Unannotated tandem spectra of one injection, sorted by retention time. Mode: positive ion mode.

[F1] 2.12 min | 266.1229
241.0913  100
199.0443  72
156.9975  42
197.0289  24
243.1068  20
185.0289  16
142.9819  14
187.0445  5
159.0130  4
219.1261  3

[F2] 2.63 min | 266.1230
241.0915  100
199.0444  79
156.9976  39
197.0289  26
243.1074  25
185.0291  13
142.9826  4
159.0137  4

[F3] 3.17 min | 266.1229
241.0912  100
199.0446  91
156.9974  53
197.0284  28
243.1066  27
185.0287  17
142.9818  13
64.0830  3
187.0431  3
91.8974  3

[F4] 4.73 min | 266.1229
241.0914  100
199.0444  85
156.9975  40
185.0289  19
243.1069  19
197.0287  17
142.9819  10
159.0133  9

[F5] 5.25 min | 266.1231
241.0912  100
199.0445  77
156.9975  39
243.1072  21
197.0288  18
142.9819  14
185.0289  13
67.9054  11
159.0131  4
183.0131  3

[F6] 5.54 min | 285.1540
116.9664  100
159.0131  82
241.0913  42
199.0444  26
243.1069  24
201.0602  22
156.9977  12
225.9688  5
197.0288  5
98.9847  4

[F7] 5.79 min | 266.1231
241.0913  100
199.0445  80
156.9977  36
243.1072  24
197.0288  22
185.0289  20
142.9820  14
223.9705  5
159.0133  5
115.0756  4

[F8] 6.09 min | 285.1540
116.9665  100
159.0133  85
241.0914  48
199.0446  34
243.1070  22
225.9684  19
267.9791  17
201.0602  16
156.9977  14
98.9848  5

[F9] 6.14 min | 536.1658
299.0617  100
167.0557  36
344.9763  19
91.0579  15
281.0511  14
415.0367  8
239.0949  8
359.0280  6
73.0475  6
217.1500  4

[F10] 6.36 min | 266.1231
241.0915  100
199.0444  76
223.9706  56
156.9979  45
243.1067  30
197.0291  24
185.0291  21
142.9822  13
143.0731  6
80.9486  6

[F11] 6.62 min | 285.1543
116.9664  100
159.0132  84
241.0912  52
199.0445  27
243.1067  24
201.0599  22
156.9978  14
160.9763  11
63.0004  10
247.1227  4

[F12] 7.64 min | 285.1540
116.9664  100
159.0131  81
241.0913  48
199.0446  35
243.1072  30
201.0600  24
156.9975  13
160.9766  12
63.0003  6
222.9685  6

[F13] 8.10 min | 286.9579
160.9765  100
98.9846  97
125.0000  93
63.0004  82
64.9974  58
224.9657  56
162.9736  47
222.9687  21
184.1697  15
286.9580  12

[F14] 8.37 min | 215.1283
215.1264  100
111.0444  52
101.0601  39
129.0548  39
69.0706  38
142.0040  24
95.0860  16
141.0006  16
109.1015  13
147.0651  12

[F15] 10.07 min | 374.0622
98.9846  100
91.0578  36
174.9921  35
96.9222  32
176.9893  18
98.9193  11
80.9484  10
288.0062  9
93.0548  8
92.0575  7

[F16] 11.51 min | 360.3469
74.0607  100
295.9727  44
360.3475  27
66.9994  19
83.0862  3

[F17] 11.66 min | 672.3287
311.2577  100
155.0815  24
176.0376  12
344.0673  9
246.0905  7
264.1011  6
81.0704  4
121.1014  4
83.0861  4
97.1016  4

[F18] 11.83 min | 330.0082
98.9847  100
269.2668  81
268.2634  11
174.9922  5

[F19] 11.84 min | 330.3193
98.9846  100
269.2667  87
268.2633  13
176.9892  5
174.9922  5

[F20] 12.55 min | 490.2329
179.9823  100
311.2579  44
447.1824  25
136.9401  25
161.9716  7
80.9485  5
349.2341  4
83.0861  3
95.0860  3

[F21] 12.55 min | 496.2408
496.2409  100
167.9797  75
435.1881  44
185.9903  39
184.0734  27
453.1986  27
124.9377  17
185.0768  11
186.0777  9
142.9481  5

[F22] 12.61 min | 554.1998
496.2413  100
167.9799  20
435.1883  12
185.9904  8
453.1992  6
355.0696  5

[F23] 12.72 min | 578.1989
520.2408  100
167.9798  28
459.1877  26
104.1074  24
185.9902  12
280.0287  11
477.1982  8
318.0448  7
86.0969  4
486.2549  4

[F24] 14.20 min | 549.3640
184.0734  100
185.0768  55
186.0777  54
187.0812  13
104.1074  6
86.0970  5

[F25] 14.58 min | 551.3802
184.0734  100
186.0778  56
185.0769  43
187.0815  11
86.0970  4
87.1004  4

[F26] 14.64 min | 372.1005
91.0578  100
60.0452  61
286.0093  57
73.0474  35
285.0095  29
336.3256  17
354.3364  17
80.9484  14
356.0700  14
92.0573  14

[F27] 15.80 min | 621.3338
97.0289  100
621.3345  17
218.9996  12
329.0577  6

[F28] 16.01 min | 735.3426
237.0105  100
97.0290  88
329.0577  43
391.0135  14
66.9177  9
735.3406  8
66.9197  7
194.9999  5

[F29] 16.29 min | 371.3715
74.0607  100
91.0579  35
285.0095  27
75.0641  16
73.0475  16
371.3709  15
268.2635  6
83.0861  4

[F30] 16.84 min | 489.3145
446.2721  100
176.9923  39
120.9663  8
428.2604  8
145.9975  5
445.2694  4
195.0034  4
177.9958  3

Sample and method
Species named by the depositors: Bathymodiolus antarcticus|1684310
Acquired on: Q Exactive
Preparation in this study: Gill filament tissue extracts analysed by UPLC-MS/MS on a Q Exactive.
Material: gill filament
Title: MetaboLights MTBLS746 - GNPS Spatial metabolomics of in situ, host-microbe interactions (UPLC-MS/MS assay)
